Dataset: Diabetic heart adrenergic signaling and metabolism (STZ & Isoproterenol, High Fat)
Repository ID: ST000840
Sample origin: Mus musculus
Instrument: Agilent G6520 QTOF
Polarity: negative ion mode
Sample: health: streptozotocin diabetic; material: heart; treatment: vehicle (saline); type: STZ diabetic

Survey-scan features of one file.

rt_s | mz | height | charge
182 | 478.274 | 4.9e4 | 1
183 | 480.290 | 1.2e5 | 1
183 | 464.295 | 3.3e4 | -
183 | 293.165 | 1.7e4 | 1
184 | 452.259 | 4.8e4 | 1
186 | 538.244 | 6.1e3 | 1
186 | 309.159 | 5.9e3 | 1
190 | 465.288 | 5.0e4 | 1
191 | 865.472 | 4.2e4 | 1
191 | 265.134 | 3.5e4 | 1
191 | 339.184 | 2.7e4 | 1
192 | 287.147 | 7.5e3 | -
194 | 239.055 | 5.5e3 | -
194 | 213.113 | 4.9e3 | 1
195 | 325.169 | 1.2e5 | 1
196 | 207.127 | 1.1e4 | 1
198 | 867.498 | 1.2e4 | -
198 | 841.475 | 9.2e3 | 1
198 | 183.001 | 5.3e3 | 1
200 | 311.154 | 1.2e5 | 1
200 | 309.131 | 1.1e4 | -
201 | 434.219 | 6.3e3 | 1
201 | 868.497 | 5.8e3 | -
203 | 390.251 | 3.9e4 | 1
205 | 817.473 | 7.3e4 | 1
205 | 297.139 | 3.9e4 | 1
207 | 388.234 | 1.3e4 | 1
208 | 407.278 | 1.8e4 | 1
208 | 222.086 | 7.7e3 | 1
209 | 386.220 | 3.3e4 | 1
210 | 405.138 | 6.8e3 | 1
210 | 409.291 | 5.1e3 | 1
211 | 793.483 | 6.9e3 | -
212 | 362.221 | 9.0e3 | -
212 | 242.066 | 4.7e3 | -
213 | 258.062 | 5.6e3 | -
214 | 157.027 | 8.8e3 | -
215 | 860.515 | 4.7e3 | -
217 | 355.249 | 5.6e4 | 1
217 | 891.532 | 1.1e4 | -
218 | 888.545 | 5.2e4 | 1
219 | 357.264 | 4.5e4 | 1
221 | 359.278 | 9.7e3 | 1
222 | 814.508 | 8.5e3 | 1
223 | 285.242 | 6.0e3 | 1
224 | 327.218 | 4.7e6 | 1
224 | 507.277 | 6.5e4 | 1
224 | 864.503 | 5.1e4 | 1
224 | 363.194 | 3.2e4 | 1
224 | 1156.756 | 1.9e4 | 1
224 | 385.177 | 6.6e3 | -
225 | 331.249 | 3.0e5 | 1
225 | 509.290 | 1.7e4 | 1
225 | 191.170 | 5.1e3 | 1
226 | 284.234 | 2.2e4 | -
226 | 365.199 | 1.6e4 | 1
227 | 329.234 | 1.6e6 | 1
227 | 769.475 | 6.2e4 | 1
227 | 333.261 | 2.0e4 | -
227 | 325.202 | 7.0e3 | -
230 | 317.233 | 5.7e3 | 1
231 | 130.079 | 1.2e5 | 1
231 | 315.218 | 1.8e4 | 1
231 | 310.137 | 8.4e3 | -
232 | 335.280 | 1.1e4 | 1
232 | 1132.757 | 5.5e3 | 1
233 | 303.220 | 1.4e6 | 1
233 | 305.234 | 4.2e5 | 1
233 | 307.250 | 1.9e5 | 1
233 | 483.277 | 1.6e4 | 1
235 | 339.192 | 5.4e3 | -
236 | 301.204 | 3.1e5 | 1
236 | 309.266 | 1.4e5 | 1
236 | 295.250 | 2.2e4 | 1
237 | 819.489 | 2.0e4 | 1
237 | 293.234 | 8.3e3 | 1
240 | 281.235 | 3.5e6 | 1
241 | 821.500 | 5.1e3 | -
242 | 461.292 | 1.6e4 | 1
243 | 375.206 | 8.1e3 | 1
243 | 315.198 | 6.0e3 | 1
244 | 279.220 | 1.1e7 | 1
244 | 283.251 | 9.2e5 | 1
244 | 459.278 | 5.7e4 | 1
244 | 1108.758 | 4.4e4 | 1
244 | 179.046 | 4.2e4 | 1
244 | 337.296 | 1.3e4 | 1
244 | 297.264 | 1.0e4 | 1
244 | 581.433 | 8.1e3 | 1
244 | 361.220 | 6.2e3 | -
244 | 795.491 | 5.1e3 | 1
244 | 618.454 | 5.0e3 | 1
245 | 774.516 | 3.6e4 | 1
245 | 89.019 | 1.0e4 | -
245 | 1066.806 | 5.0e3 | 1
246 | 766.512 | 7.5e4 | 1
247 | 269.235 | 5.6e4 | 1
247 | 267.220 | 2.4e4 | 1
247 | 1084.759 | 1.3e4 | 1
248 | 277.204 | 6.3e5 | 1
248 | 1060.758 | 5.0e3 | 1
249 | 311.280 | 1.4e4 | 1
250 | 255.220 | 3.0e6 | 1
250 | 435.278 | 6.5e3 | 1
251 | 275.188 | 1.5e4 | 1
251 | 1176.196 | 7.8e3 | 1
251 | 265.204 | 7.1e3 | 1
251 | 351.206 | 5.9e3 | -
251 | 841.510 | 4.8e3 | -
252 | 253.205 | 2.0e5 | 1
252 | 172.981 | 9.4e3 | -
254 | 343.212 | 1.5e4 | 1
254 | 321.029 | 1.3e4 | 1
254 | 113.017 | 1.2e4 | -
255 | 251.189 | 1.4e5 | 1
255 | 241.205 | 5.2e4 | 1
255 | 295.214 | 2.9e4 | 1
255 | 249.173 | 2.9e4 | 1
256 | 296.214 | 7.0e3 | -
257 | 296.121 | 2.4e4 | -
258 | 215.021 | 7.5e4 | 1
258 | 59.010 | 7.1e3 | -
258 | 181.061 | 6.3e3 | -
259 | 555.251 | 1.5e4 | 1
259 | 247.157 | 6.7e3 | 1
261 | 227.190 | 1.0e5 | 1
262 | 225.174 | 2.9e4 | 1
263 | 771.489 | 2.4e4 | 1
264 | 319.213 | 9.4e3 | 1
265 | 188.976 | 1.9e4 | -
265 | 509.267 | 8.0e3 | 1
265 | 109.022 | 6.0e3 | -
266 | 116.064 | 4.9e5 | -
266 | 405.138 | 1.0e4 | -
266 | 293.198 | 7.6e3 | 1
267 | 367.090 | 3.6e4 | 1
267 | 166.019 | 2.0e4 | -
268 | 366.093 | 9.2e3 | -
268 | 365.326 | 6.7e3 | -
269 | 223.158 | 3.5e4 | 1
269 | 117.067 | 2.8e4 | 1
269 | 267.183 | 2.2e4 | 1
269 | 816.502 | 8.0e3 | -
271 | 310.111 | 2.4e4 | 1
271 | 507.253 | 1.6e4 | 1
271 | 213.174 | 6.3e3 | -
274 | 130.054 | 5.6e4 | 1
278 | 243.183 | 4.8e3 | 1
278 | 483.253 | 4.8e3 | 1
281 | 339.311 | 5.7e3 | 1
282 | 297.229 | 5.8e3 | 1
282 | 911.592 | 5.3e3 | -
283 | 199.159 | 1.5e4 | 1
284 | 241.169 | 1.3e4 | 1
285 | 295.214 | 1.4e4 | 1
289 | 135.023 | 5.5e4 | -
289 | 239.153 | 3.9e4 | 1
290 | 197.144 | 7.2e3 | -
292 | 164.062 | 3.2e4 | -
292 | 136.025 | 4.9e3 | -
293 | 203.071 | 1.1e4 | -
293 | 188.010 | 1.0e4 | -
299 | 364.215 | 6.1e3 | 1
301 | 293.162 | 1.7e4 | 1
303 | 125.010 | 1.0e4 | 1
305 | 215.153 | 6.7e3 | -
306 | 283.100 | 3.5e4 | -
311 | 299.073 | 5.6e3 | -
314 | 213.138 | 2.2e4 | 1
315 | 88.034 | 5.3e4 | -
315 | 171.129 | 8.6e3 | -
318 | 936.594 | 2.7e4 | 1
318 | 148.035 | 5.3e3 | -
322 | 935.591 | 4.9e4 | -
323 | 472.159 | 5.1e3 | -
324 | 843.517 | 9.8e3 | -
325 | 841.510 | 2.4e4 | -
325 | 112.044 | 9.1e3 | -
330 | 840.507 | 4.8e4 | -
332 | 842.512 | 2.3e4 | -
334 | 420.107 | 9.7e3 | 1
335 | 267.060 | 2.6e5 | 1
335 | 303.036 | 1.4e4 | 1
336 | 1073.601 | 5.7e3 | -
337 | 157.114 | 4.1e4 | -
338 | 291.153 | 1.8e4 | 1
338 | 114.048 | 1.1e4 | 1
339 | 135.023 | 3.8e4 | 1
339 | 152.035 | 5.8e3 | -
340 | 1072.598 | 9.1e3 | -
343 | 325.017 | 8.1e3 | -
344 | 745.472 | 3.0e4 | 1
345 | 864.544 | 9.5e4 | 1
347 | 428.160 | 1.6e4 | 1
349 | 221.070 | 6.1e3 | -
351 | 890.558 | 6.2e3 | -
352 | 836.513 | 5.7e3 | -
354 | 179.046 | 2.5e4 | 1
354 | 187.123 | 8.8e3 | 1
359 | 59.010 | 5.7e3 | -
363 | 220.107 | 8.4e3 | -
364 | 146.073 | 2.6e4 | -
368 | 196.063 | 7.4e3 | -
373 | 788.501 | 7.8e3 | -
374 | 786.479 | 4.5e4 | 1
379 | 848.552 | 1.6e4 | 1
382 | 824.511 | 9.3e3 | -
389 | 851.548 | 5.4e3 | -
395 | 850.547 | 1.1e4 | -
398 | 377.069 | 8.4e3 | 1
405 | 826.520 | 6.5e3 | 1
407 | 821.511 | 6.5e3 | -
410 | 817.543 | 1.4e4 | -
415 | 820.525 | 5.7e3 | -
418 | 792.508 | 1.9e4 | 1
418 | 819.527 | 1.1e4 | -
418 | 242.068 | 7.1e3 | -
419 | 852.544 | 5.3e3 | -
421 | 816.540 | 3.0e4 | -
421 | 818.526 | 2.3e4 | -
421 | 643.265 | 5.1e3 | 1
423 | 770.485 | 1.4e4 | 1
426 | 209.997 | 7.2e3 | -
428 | 180.056 | 2.7e4 | -
430 | 621.275 | 6.9e3 | -
432 | 844.535 | 6.5e3 | -
434 | 619.266 | 4.9e4 | 1
436 | 159.093 | 7.0e3 | -
439 | 599.296 | 1.4e4 | 1
440 | 743.515 | 5.0e3 | -
443 | 149.978 | 7.0e3 | -
445 | 182.002 | 4.4e4 | -
447 | 742.512 | 1.0e4 | -
451 | 595.266 | 7.0e3 | 1
460 | 747.490 | 6.9e4 | -
464 | 748.493 | 3.1e4 | 1
470 | 536.483 | 9.8e3 | 1
471 | 175.033 | 9.3e3 | -
474 | 572.459 | 1.9e4 | 1
474 | 857.488 | 6.8e3 | 1
476 | 883.504 | 8.9e3 | 1
479 | 574.458 | 7.7e3 | -
480 | 131.063 | 3.2e4 | 1
488 | 181.956 | 8.4e3 | -
491 | 242.163 | 1.3e4 | 1
493 | 564.975 | 4.7e3 | -
495 | 417.983 | 1.1e4 | -
498 | 773.504 | 1.3e4 | -
498 | 286.964 | 5.6e3 | -
517 | 210.033 | 5.0e3 | -
520 | 753.048 | 5.0e3 | -
522 | 250.011 | 1.3e4 | -
524 | 624.042 | 5.2e4 | 1
524 | 117.048 | 2.6e4 | -
524 | 875.066 | 2.5e4 | -
524 | 752.051 | 7.2e3 | -
525 | 1124.087 | 1.9e4 | 1
525 | 1188.093 | 5.7e3 | 1
525 | 876.061 | 3.9e4 | 1
525 | 999.075 | 1.8e4 | -
526 | 249.009 | 1.7e5 | -
526 | 499.031 | 1.5e5 | 1
526 | 749.053 | 1.1e5 | 1
526 | 374.020 | 2.2e4 | 1
526 | 626.039 | 1.4e4 | -
526 | 1186.594 | 8.4e3 | 1
526 | 1001.073 | 8.4e3 | -
526 | 1061.582 | 6.0e3 | 2
527 | 123.999 | 3.6e6 | 1
527 | 874.064 | 1.0e5 | -
527 | 1124.588 | 5.1e3 | 1
528 | 79.952 | 8.1e3 | -
528 | 878.058 | 6.7e3 | -
529 | 106.974 | 6.3e3 | -
529 | 1000.077 | 6.2e3 | -
530 | 251.006 | 1.8e4 | -
530 | 1044.981 | 1.3e4 | -
530 | 1187.094 | 5.7e3 | -
531 | 1197.586 | 5.0e3 | 2
534 | 1146.068 | 8.5e3 | 1
535 | 1021.056 | 1.4e4 | 1
538 | 1023.054 | 6.2e3 | 1
539 | 771.034 | 4.7e4 | 1
540 | 896.045 | 2.9e4 | 1
540 | 646.023 | 1.6e4 | 1
541 | 190.043 | 5.6e3 | 1
542 | 521.012 | 6.4e4 | 1
542 | 118.044 | 4.7e3 | -
543 | 957.567 | 1.3e4 | 1
543 | 1043.038 | 8.7e3 | 1
543 | 1168.049 | 4.7e3 | 1
544 | 918.026 | 1.3e4 | 1
544 | 396.001 | 1.0e4 | -
545 | 166.008 | 2.7e4 | -
545 | 793.015 | 2.6e4 | 1
545 | 668.004 | 7.1e3 | 1
546 | 940.007 | 7.5e3 | 1
546 | 1065.018 | 6.1e3 | 1
547 | 270.991 | 1.9e5 | 1
548 | 542.993 | 3.9e4 | 1
548 | 814.996 | 1.5e4 | 1
548 | 689.985 | 5.1e3 | 1
549 | 417.983 | 4.2e4 | 1
549 | 961.988 | 4.7e3 | 1
550 | 564.975 | 3.2e4 | 1
550 | 836.977 | 9.0e3 | 1
550 | 983.967 | 4.7e3 | 1
551 | 711.965 | 1.3e4 | 1
552 | 196.018 | 2.0e4 | 1
552 | 858.959 | 7.3e3 | 1
553 | 151.993 | 1.1e4 | 1
553 | 586.028 | 8.1e3 | 1
554 | 439.036 | 2.3e4 | 1
554 | 475.939 | 5.7e3 | -
555 | 292.044 | 8.1e4 | 1
555 | 314.026 | 9.5e3 | 1
555 | 607.082 | 6.6e3 | 1
556 | 178.008 | 1.2e4 | -
556 | 496.993 | 7.6e3 | -
557 | 628.146 | 7.3e3 | -
557 | 183.953 | 5.2e3 | -
558 | 181.956 | 1.4e4 | -
558 | 792.526 | 6.3e3 | -
558 | 665.039 | 4.7e3 | 1
559 | 131.074 | 2.2e4 | 1
559 | 460.090 | 1.9e4 | 1
559 | 350.001 | 1.1e4 | -
559 | 482.073 | 4.9e3 | 1
560 | 145.053 | 6.2e5 | 1
560 | 128.029 | 2.5e4 | 1
560 | 109.034 | 9.5e3 | -
560 | 518.047 | 9.0e3 | -
561 | 351.998 | 4.8e3 | 1
562 | 127.043 | 7.1e4 | -
562 | 227.053 | 1.6e4 | -
562 | 174.078 | 1.4e4 | -
562 | 342.124 | 6.0e3 | -
562 | 978.621 | 5.0e3 | 1
563 | 313.098 | 1.0e5 | 1
564 | 335.080 | 2.0e4 | 1
564 | 371.055 | 1.6e4 | 1
564 | 481.144 | 1.6e4 | -
564 | 503.125 | 6.6e3 | -
565 | 649.198 | 4.8e3 | -
566 | 539.107 | 8.5e3 | 1
567 | 203.009 | 3.9e4 | 1
568 | 167.034 | 8.0e4 | 1
568 | 393.037 | 5.9e3 | 1
569 | 124.990 | 1.1e4 | -
569 | 357.061 | 1.0e4 | 1
570 | 249.034 | 6.5e3 | 1
571 | 207.029 | 1.1e4 | -
571 | 568.246 | 8.8e3 | 1
574 | 224.991 | 9.2e3 | -
586 | 188.929 | 1.2e4 | -
586 | 122.960 | 8.7e3 | -
588 | 228.920 | 5.4e3 | -
589 | 59.010 | 6.0e3 | -
590 | 246.885 | 5.7e3 | -
592 | 141.008 | 1.7e4 | -
593 | 893.579 | 7.2e3 | -
594 | 104.029 | 6.0e3 | -
603 | 325.093 | 7.0e3 | -
608 | 131.038 | 1.2e4 | 1
611 | 154.053 | 2.9e4 | 1
615 | 909.519 | 2.2e4 | 1
621 | 92.922 | 8.1e3 | -
621 | 701.451 | 7.9e3 | -
622 | 869.536 | 9.4e3 | -
623 | 94.919 | 4.9e3 | -
624 | 268.788 | 9.9e3 | -
624 | 270.785 | 6.1e3 | -
625 | 699.451 | 1.8e4 | 1
625 | 232.107 | 1.1e4 | 1
625 | 266.791 | 5.9e3 | -
626 | 868.533 | 1.7e4 | -
627 | 300.026 | 2.4e4 | 1
627 | 870.533 | 8.5e3 | 1
629 | 270.963 | 5.0e3 | -
634 | 188.929 | 7.7e3 | -
635 | 246.886 | 5.4e3 | -
637 | 171.017 | 7.1e3 | -
638 | 192.997 | 5.8e3 | 1
638 | 87.003 | 5.0e3 | -
640 | 221.000 | 1.2e4 | 1
640 | 214.037 | 6.5e3 | -
641 | 187.032 | 1.1e6 | 1
641 | 186.035 | 2.7e5 | -
641 | 115.013 | 8.4e4 | 1
641 | 1009.993 | 3.4e4 | 1
641 | 110.999 | 8.0e3 | -
641 | 223.008 | 6.7e3 | 1
641 | 89.018 | 6.6e3 | -
641 | 148.975 | 6.6e3 | -
642 | 114.017 | 2.2e4 | -
642 | 922.586 | 7.7e3 | 1
642 | 146.974 | 6.1e3 | -
643 | 108.984 | 7.8e3 | -
646 | 103.033 | 1.2e4 | 1
647 | 201.046 | 7.3e4 | 1
